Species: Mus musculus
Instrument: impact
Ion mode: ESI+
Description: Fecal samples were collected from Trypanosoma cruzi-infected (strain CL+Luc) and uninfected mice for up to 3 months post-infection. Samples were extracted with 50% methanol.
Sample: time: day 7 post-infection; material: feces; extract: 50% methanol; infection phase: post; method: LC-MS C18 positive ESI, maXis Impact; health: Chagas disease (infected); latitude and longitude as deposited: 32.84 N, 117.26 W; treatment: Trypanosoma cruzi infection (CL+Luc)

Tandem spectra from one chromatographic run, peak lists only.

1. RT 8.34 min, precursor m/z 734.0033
99.088 23
103.046 45
117.097 100
157.127 24
175.137 63
186.128 27
215.150 21
233.179 33
313.201 22
389.255 28
405.211 28
447.291 23
463.252 22
579.334 24
637.377 38
695.420 25
730.490 72
730.993 35

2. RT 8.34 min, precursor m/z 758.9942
99.087 4
103.047 2
108.093 2
117.097 8
157.125 3
175.138 10
186.129 3
233.179 3
313.202 3
389.254 4
447.296 5
505.337 2
507.290 3
565.316 3
623.361 3
681.403 4
739.444 3
758.994 100

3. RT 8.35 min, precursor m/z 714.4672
103.046 2
115.083 2
117.096 5
157.109 2
175.137 2
186.129 2
233.178 2
361.186 2
389.254 3
419.230 2
447.293 2
477.270 2
535.309 2
593.355 2
651.392 2
685.467 2
709.435 2
714.465 100

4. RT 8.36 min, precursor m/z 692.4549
87.051 2
99.087 2
103.045 2
117.097 5
175.139 3
233.180 4
313.204 2
331.214 2
375.200 2
433.240 2
447.298 3
505.338 2
549.326 2
607.359 2
663.454 2
663.946 2
665.412 2
692.453 100

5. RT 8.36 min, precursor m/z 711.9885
103.046 29
117.097 100
157.108 29
157.127 34
175.137 58
186.128 28
233.179 28
331.212 27
361.183 22
389.251 37
419.226 26
447.292 28
505.334 23
593.354 27
651.395 37
685.966 21
708.469 48
709.441 53

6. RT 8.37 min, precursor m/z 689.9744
103.046 53
108.092 32
115.081 38
117.097 100
157.110 53
157.126 62
175.137 89
233.179 38
375.198 39
389.255 66
433.246 69
447.294 34
491.280 41
607.365 55
630.080 29
663.447 42
665.401 43
686.441 39

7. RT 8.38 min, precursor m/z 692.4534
99.086 2
103.044 2
117.097 5
157.127 2
175.138 4
233.180 2
375.202 2
389.255 3
433.246 3
447.293 3
491.286 2
505.335 2
549.330 2
607.368 3
663.449 2
665.413 3
689.450 2
692.452 100

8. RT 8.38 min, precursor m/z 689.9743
99.087 30
117.097 100
175.136 67
186.127 25
233.180 26
313.202 28
375.204 26
389.254 50
433.242 46
447.290 29
491.279 34
549.327 24
607.367 41
630.077 24
663.455 37
665.407 44
686.459 43
686.967 25

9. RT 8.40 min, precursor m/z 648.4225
117.097 8
131.076 5
233.181 5
461.271 4
586.391 5
586.721 7
587.054 5
590.733 6
612.415 30
612.916 20
613.423 13
645.412 20
645.465 18
645.750 21
646.084 13
646.430 8
646.472 11
648.427 100

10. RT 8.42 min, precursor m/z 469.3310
187.042 100
188.043 5
205.052 9
469.335 24

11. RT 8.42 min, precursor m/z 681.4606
103.045 15
117.096 25
131.076 13
157.128 14
175.137 29
389.247 13
433.247 16
491.282 18
549.341 13
607.365 26
620.076 14
620.419 13
677.934 17
678.435 36
678.953 22
679.445 100
679.778 97
679.923 12

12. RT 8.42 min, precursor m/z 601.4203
89.066 27
108.094 30
117.097 93
175.138 78
177.116 36
233.179 28
313.203 51
331.212 54
371.242 42
389.254 100
447.296 55
481.260 32
539.303 30
563.386 51
597.344 39
599.389 30
599.434 31
599.708 35

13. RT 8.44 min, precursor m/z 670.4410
115.082 2
117.062 2
117.098 6
175.138 2
233.180 3
313.201 2
331.171 1
331.210 2
389.219 2
389.253 3
447.258 3
447.300 2
505.304 3
563.339 2
621.388 3
641.442 2
641.945 4
670.441 100

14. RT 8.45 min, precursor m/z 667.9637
117.062 20
117.097 55
157.128 17
175.138 41
186.130 15
233.180 25
331.174 17
389.219 14
389.252 23
447.262 17
447.290 15
621.387 13
641.440 33
641.937 28
664.766 56
665.102 100
665.432 46
665.769 19

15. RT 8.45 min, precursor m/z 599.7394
89.067 39
115.081 37
117.097 96
133.094 44
175.139 94
233.179 64
313.200 66
389.252 97
447.292 74
481.268 42
484.298 45
505.335 75
539.304 36
563.367 63
596.375 52
596.708 38
597.343 100
597.400 56

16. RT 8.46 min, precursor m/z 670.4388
117.060 3
117.098 6
157.111 2
157.126 2
175.139 3
233.180 2
313.202 1
389.219 3
389.254 3
447.256 3
447.292 3
505.300 2
505.333 2
563.341 3
621.380 2
641.441 2
641.939 3
670.440 100

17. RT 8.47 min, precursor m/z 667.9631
108.092 15
117.097 40
175.137 38
233.181 14
389.240 19
447.252 22
447.296 23
505.304 17
563.345 16
621.398 14
641.441 39
641.944 15
664.451 32
664.762 77
664.946 15
665.100 100
665.435 59
665.768 20

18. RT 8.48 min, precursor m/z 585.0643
89.065 43
117.097 84
175.138 91
313.202 40
331.215 65
371.243 49
389.250 88
404.240 36
447.295 100
448.298 37
505.333 69
553.320 63
563.376 37
581.700 80
582.027 40
582.347 40
582.379 39
583.391 75

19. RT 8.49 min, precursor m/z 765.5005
99.087 3
103.046 2
117.097 7
157.110 3
157.126 3
175.140 6
186.130 4
233.178 3
389.254 3
447.292 4
463.250 2
505.334 3
521.296 2
579.334 2
637.377 3
695.418 3
753.461 3
765.499 100

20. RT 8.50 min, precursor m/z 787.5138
87.051 2
99.088 3
103.046 2
117.097 7
157.106 2
175.139 8
186.129 5
233.179 4
235.121 2
371.243 2
447.294 3
449.236 3
505.333 3
565.320 2
623.366 3
681.404 3
739.447 4
787.513 100

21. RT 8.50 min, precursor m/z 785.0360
99.087 31
108.092 20
117.097 90
157.109 21
157.128 37
158.080 22
175.138 78
186.129 32
233.178 48
447.292 28
505.333 24
565.315 25
623.367 23
681.401 25
739.445 35
781.024 40
781.523 100
782.025 49

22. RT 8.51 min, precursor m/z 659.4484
87.051 28
89.067 26
115.081 26
117.060 27
117.097 100
133.092 24
175.137 55
233.181 28
389.222 43
389.247 41
433.274 31
447.254 46
447.297 26
505.335 27
635.410 34
656.423 24
657.463 56
659.441 40

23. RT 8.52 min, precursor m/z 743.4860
99.086 2
103.045 2
117.097 7
157.109 2
157.128 2
175.139 4
186.129 2
205.112 2
233.180 2
313.201 3
389.254 4
419.227 2
447.295 3
535.310 2
593.351 3
651.391 3
709.437 3
743.488 100

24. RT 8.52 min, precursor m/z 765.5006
103.045 2
117.097 6
157.110 2
157.126 2
175.138 7
186.131 3
233.180 4
313.202 3
331.215 3
389.254 3
405.215 2
447.297 3
463.252 2
521.295 3
579.338 3
637.377 3
695.419 4
765.501 100

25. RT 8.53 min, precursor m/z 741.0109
103.046 31
117.098 86
157.110 38
175.138 100
186.130 44
205.112 27
215.150 25
233.179 51
291.219 25
313.202 31
361.185 26
389.252 47
419.227 35
447.297 42
505.336 31
651.394 42
709.435 37
737.488 34

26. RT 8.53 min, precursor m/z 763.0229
99.087 27
115.082 37
117.096 93
157.109 24
157.128 38
175.139 73
186.129 45
233.180 49
291.222 25
313.201 26
389.254 35
447.296 44
505.334 23
579.337 32
695.425 25
753.470 34
759.514 100
760.019 44

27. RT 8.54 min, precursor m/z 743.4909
99.087 2
103.045 3
117.097 7
157.111 2
157.129 2
175.138 4
186.129 3
233.179 2
313.203 2
361.186 2
389.254 3
447.296 4
477.273 3
535.313 3
593.350 2
651.394 2
709.435 2
743.487 100

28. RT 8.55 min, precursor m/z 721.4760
103.046 2
117.097 7
157.109 2
157.128 2
175.137 5
215.151 2
233.179 3
313.200 2
375.202 2
389.252 3
433.238 2
447.298 3
491.282 3
549.326 2
607.365 3
665.412 2
718.449 2
721.474 100

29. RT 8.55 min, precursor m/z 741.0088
99.087 30
115.082 28
117.097 100
157.115 21
157.126 26
175.139 89
186.131 31
233.181 31
361.187 22
389.251 33
419.228 21
447.292 38
505.333 31
535.311 31
593.351 21
651.397 27
709.435 35
737.496 85

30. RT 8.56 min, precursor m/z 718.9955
99.088 30
103.045 39
115.081 27
117.097 100
157.109 48
157.126 34
175.138 79
186.129 36
233.179 36
389.254 34
433.245 37
447.299 25
491.282 46
505.335 26
549.327 30
607.363 32
665.413 36
715.476 33

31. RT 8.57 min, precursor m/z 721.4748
117.097 6
157.108 2
157.127 2
175.138 5
186.128 2
233.181 2
313.204 2
331.213 2
375.200 2
389.250 4
433.242 3
447.292 2
491.281 2
505.336 3
549.327 3
607.368 3
665.410 3
721.475 100

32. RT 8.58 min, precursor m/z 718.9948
99.088 30
117.097 100
133.092 23
157.109 36
157.125 40
175.138 75
186.127 38
233.180 54
331.213 24
389.255 45
433.242 33
447.294 32
491.290 28
549.330 38
607.367 28
665.404 39
692.471 28
715.480 28

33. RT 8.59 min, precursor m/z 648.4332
117.097 17
175.138 13
313.201 10
331.216 8
337.238 13
389.252 8
447.295 10
505.339 11
591.065 14
612.418 34
612.918 19
613.424 8
621.416 8
645.082 9
645.411 14
645.466 14
646.475 9
648.428 100

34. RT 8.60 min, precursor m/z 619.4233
87.050 35
99.088 47
115.081 48
117.098 70
133.091 60
144.082 45
175.138 75
313.201 54
331.214 39
389.258 100
447.295 69
459.283 34
505.332 44
513.320 42
561.374 34
563.377 68
597.352 35
616.055 37

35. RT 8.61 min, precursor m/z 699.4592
99.088 2
117.097 6
144.084 2
175.138 5
233.178 2
389.218 3
389.248 3
447.261 2
447.298 2
505.304 2
563.340 2
621.386 3
639.416 2
670.457 3
670.959 3
679.434 2
697.419 2
699.462 100

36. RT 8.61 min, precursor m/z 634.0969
99.088 21
108.093 21
115.080 25
117.097 100
133.092 21
157.127 29
175.138 56
233.179 24
313.199 30
331.214 37
389.255 54
390.260 21
447.295 51
448.302 26
505.335 53
563.375 33
621.421 24
631.460 20

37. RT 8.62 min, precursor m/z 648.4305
115.082 6
117.097 8
175.138 11
331.212 6
337.238 9
389.255 9
447.292 8
505.347 6
612.417 24
612.914 21
613.419 14
644.746 10
645.078 20
645.411 17
645.469 8
645.744 7
646.480 5
648.429 100

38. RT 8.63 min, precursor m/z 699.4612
117.060 3
117.097 4
157.110 2
157.128 2
175.139 4
389.255 3
447.262 2
447.294 2
505.296 3
505.333 2
563.341 2
563.372 2
621.382 2
670.465 3
670.957 3
679.431 3
697.425 2
699.460 100

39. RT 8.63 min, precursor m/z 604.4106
117.097 100
133.093 61
175.140 92
177.118 37
331.210 43
369.353 41
371.242 32
389.254 97
433.265 31
437.237 42
447.298 93
505.337 61
549.343 33
553.322 41
563.380 51
601.055 32
601.379 42
601.718 34

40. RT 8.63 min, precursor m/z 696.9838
108.093 26
115.082 29
117.059 32
117.098 71
157.128 30
175.138 100
233.176 41
389.220 30
389.251 28
447.260 53
447.295 34
505.300 39
505.338 39
563.355 39
621.385 50
670.459 36
679.423 36
693.475 27

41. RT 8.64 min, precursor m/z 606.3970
117.098 13
133.092 5
175.138 7
233.181 5
313.203 7
331.210 5
369.354 4
371.241 3
389.256 12
437.240 5
447.296 12
462.280 4
491.306 4
505.334 7
553.318 4
603.405 10
604.410 6
606.398 100

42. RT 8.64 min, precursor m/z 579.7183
89.067 6
99.087 6
117.098 18
175.137 10
313.201 6
389.253 13
393.215 9
447.297 14
454.265 5
479.246 6
483.288 8
505.338 7
576.710 93
577.046 100
577.281 13
577.381 55
577.715 26
578.043 6

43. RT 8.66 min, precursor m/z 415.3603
151.081 100
152.084 13
177.097 9
191.111 17
205.128 4

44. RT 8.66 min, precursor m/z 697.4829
99.087 38
115.081 32
117.098 100
175.138 76
233.179 57
371.241 30
389.227 32
389.257 51
447.255 36
447.297 64
505.314 52
563.343 57
621.388 42
639.762 29
670.467 38
670.959 47
679.429 31
693.971 30

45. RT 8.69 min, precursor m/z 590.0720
87.054 38
89.066 35
115.081 55
117.099 99
133.095 68
175.136 68
233.178 50
313.207 64
331.215 59
389.255 59
393.212 55
447.296 100
505.343 79
563.382 40
567.335 36
586.714 66
587.051 37
587.557 34

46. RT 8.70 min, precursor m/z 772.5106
103.046 3
117.097 7
157.110 3
157.129 3
175.138 6
186.129 3
215.150 2
233.180 3
389.255 3
419.226 2
447.295 3
477.270 3
535.314 3
593.354 2
651.391 3
709.434 3
767.477 4
772.510 100

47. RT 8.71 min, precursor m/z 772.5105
87.053 2
99.087 4
115.081 3
117.098 7
157.109 5
175.138 6
186.130 4
233.180 3
313.202 2
361.187 2
389.252 4
447.295 3
477.269 3
535.310 3
651.391 3
709.436 3
767.481 3
772.509 100

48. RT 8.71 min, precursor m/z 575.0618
87.052 32
99.087 26
117.093 43
133.092 27
175.140 29
313.205 34
331.210 40
349.187 35
371.249 24
389.253 100
447.296 66
476.804 22
505.337 77
523.313 28
563.365 29
571.700 25
573.365 36
573.421 32

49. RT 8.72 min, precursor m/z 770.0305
99.087 33
115.081 45
117.098 97
157.128 42
175.139 100
186.129 31
205.113 33
233.178 46
389.255 53
419.231 42
447.296 27
535.312 39
563.376 28
593.355 42
651.397 39
766.519 31
767.023 28
767.489 42

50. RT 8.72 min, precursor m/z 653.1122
117.096 100
133.091 51
144.082 31
157.129 32
175.139 47
233.179 32
331.213 23
375.232 23
389.257 25
447.293 41
505.333 32
535.343 24
595.400 37
595.732 25
649.750 39
649.931 36
650.085 41
650.430 56

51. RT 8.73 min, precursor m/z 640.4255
99.088 6
117.099 15
133.092 14
157.127 6
175.137 16
177.119 8
331.210 6
371.239 6
389.260 9
447.295 13
505.335 11
563.379 7
581.385 6
637.413 11
637.730 18
638.062 8
638.387 9
640.422 100

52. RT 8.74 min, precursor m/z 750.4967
103.045 3
117.097 5
157.129 3
175.138 3
233.179 3
389.254 3
433.245 3
447.297 4
491.283 3
563.381 3
607.371 3
665.410 3
723.455 3
747.486 9
747.822 10
748.154 7
748.493 5
750.495 100

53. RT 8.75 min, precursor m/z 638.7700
87.052 32
89.067 39
99.086 44
115.081 25
117.097 100
133.092 47
175.137 58
233.177 29
313.204 37
331.212 24
389.253 49
447.296 40
481.268 24
505.333 36
563.380 45
621.425 29
635.411 35
636.085 24

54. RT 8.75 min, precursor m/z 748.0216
99.086 31
103.046 29
117.098 83
157.128 36
175.139 72
233.181 34
375.201 28
389.253 32
447.296 35
491.286 31
505.335 31
549.325 32
665.409 39
723.457 31
744.502 30
744.848 80
745.182 100
745.515 69

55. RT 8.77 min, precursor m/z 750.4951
103.047 3
117.096 6
157.110 3
175.137 5
186.128 3
233.181 4
389.256 5
433.243 3
447.293 3
491.281 3
505.335 2
607.365 3
723.457 3
747.488 8
747.826 11
748.157 7
748.484 4
750.497 100

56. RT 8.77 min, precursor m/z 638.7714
115.081 32
117.098 100
133.092 52
157.128 36
175.138 62
233.178 38
313.203 46
331.210 30
389.253 68
390.253 31
447.294 58
481.263 32
505.331 40
545.366 24
563.377 48
597.343 28
600.385 25
621.418 24

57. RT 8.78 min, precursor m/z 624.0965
89.068 30
99.087 42
115.081 40
117.096 100
133.092 62
157.128 34
175.140 41
313.199 39
331.209 33
389.252 74
447.296 97
448.300 31
505.339 51
563.380 48
620.735 39
621.076 53
621.410 84
622.030 56

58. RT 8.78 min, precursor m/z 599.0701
81.039 10
117.097 24
133.092 12
157.109 11
175.138 16
331.213 20
363.166 18
371.242 11
389.252 24
421.206 15
447.297 17
479.256 10
505.333 17
563.384 10
596.058 100
596.394 79
596.726 48
597.059 31

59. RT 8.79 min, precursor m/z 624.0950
99.087 30
117.097 100
133.092 34
157.129 26
175.138 66
177.118 35
233.181 43
331.215 38
389.252 60
447.295 71
495.279 28
505.338 55
549.347 26
563.385 45
611.362 40
621.072 31
621.416 61
622.028 51

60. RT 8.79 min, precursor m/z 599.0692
117.098 27
175.139 21
313.201 9
331.209 9
363.166 14
371.243 13
389.258 20
421.204 10
447.295 22
505.337 14
537.290 12
563.369 10
595.325 10
596.058 89
596.394 100
596.726 60
597.065 23
597.395 12

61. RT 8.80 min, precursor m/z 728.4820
99.086 3
117.061 2
117.097 9
157.127 4
175.138 6
186.128 3
306.283 2
313.204 2
389.223 3
389.251 4
447.262 5
447.292 4
505.309 3
563.347 2
621.385 3
679.425 3
703.794 2
728.484 100

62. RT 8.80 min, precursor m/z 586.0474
103.044 6
117.097 13
175.139 8
233.178 5
313.201 7
319.141 6
371.239 5
377.181 6
389.254 9
447.295 20
505.337 7
519.312 5
548.345 5
551.310 5
563.390 6
582.876 12
583.376 7
586.044 100

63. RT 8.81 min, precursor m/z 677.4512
87.050 8
99.088 6
115.082 8
117.097 19
157.125 7
175.139 12
177.116 7
389.251 7
447.295 12
461.275 7
641.437 27
641.934 19
642.434 11
674.107 16
674.441 25
674.778 14
675.112 11
677.447 100

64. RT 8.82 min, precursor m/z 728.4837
99.087 3
117.061 2
117.097 7
157.109 3
175.138 6
233.180 3
306.286 2
313.201 2
389.219 3
389.253 3
447.260 4
447.296 4
505.333 3
563.343 2
621.383 3
679.428 2
699.482 2
728.484 100

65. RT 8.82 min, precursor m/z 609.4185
99.087 45
115.082 29
117.097 86
133.093 59
175.140 85
177.119 28
233.179 31
313.203 36
331.212 54
371.248 32
389.253 74
393.215 41
407.193 28
447.295 88
448.306 28
505.335 100
563.382 47
606.064 35

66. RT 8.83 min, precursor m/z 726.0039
117.097 100
157.109 38
157.129 45
175.139 78
233.180 43
331.212 48
389.218 32
389.257 34
447.295 50
505.339 33
563.345 37
621.382 43
699.478 31
703.461 35
704.131 32
722.490 39
722.790 46
723.126 32

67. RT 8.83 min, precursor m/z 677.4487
117.099 16
133.091 11
175.138 9
177.118 8
389.254 8
447.289 14
505.336 10
563.376 10
615.423 9
641.439 24
641.942 13
642.440 10
674.109 66
674.443 100
674.777 90
675.114 33
675.441 16
677.448 89

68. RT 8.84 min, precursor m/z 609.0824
89.067 37
99.086 32
117.098 97
133.092 69
157.127 32
175.138 87
313.205 43
331.209 36
371.240 38
389.252 84
393.211 43
447.294 100
469.292 28
505.336 53
509.292 42
563.376 33
567.335 51
606.395 33

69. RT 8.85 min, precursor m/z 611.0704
87.051 5
117.096 13
133.091 6
175.137 7
313.202 7
371.243 5
389.255 15
393.214 5
440.268 6
447.295 11
448.300 4
498.312 5
505.334 10
563.377 6
567.334 5
608.379 5
609.365 4
611.069 100

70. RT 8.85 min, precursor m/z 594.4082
87.052 36
99.087 38
115.082 40
117.097 100
157.127 51
175.138 58
313.200 45
331.211 36
371.240 38
389.253 76
407.231 49
447.291 96
505.330 80
563.372 90
581.351 63
591.379 46
591.728 39
592.395 34

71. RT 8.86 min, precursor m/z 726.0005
115.083 26
117.061 28
117.097 94
157.128 34
175.138 57
233.179 38
291.223 23
389.251 49
447.258 51
447.294 34
505.301 41
505.339 32
563.349 23
621.393 26
679.430 27
722.494 100
722.997 40
723.467 24

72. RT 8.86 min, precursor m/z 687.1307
89.066 69
99.087 52
115.082 66
117.097 100
133.091 79
157.127 61
166.095 41
175.139 83
177.117 60
233.179 43
389.251 47
505.331 44
565.356 47
629.422 82
629.756 98
683.784 48
684.104 52
684.446 54

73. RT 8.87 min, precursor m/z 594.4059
115.081 26
117.097 69
133.091 37
175.136 49
313.198 31
331.208 48
349.185 41
389.252 73
407.227 30
418.260 26
447.293 100
476.301 25
505.336 71
523.311 43
563.369 57
581.356 44
591.053 29
591.376 30

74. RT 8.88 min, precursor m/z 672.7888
99.087 5
117.096 9
133.091 8
175.138 6
447.296 5
614.748 4
615.082 4
669.444 17
669.765 9
669.951 12
670.103 5
670.457 100
670.959 73
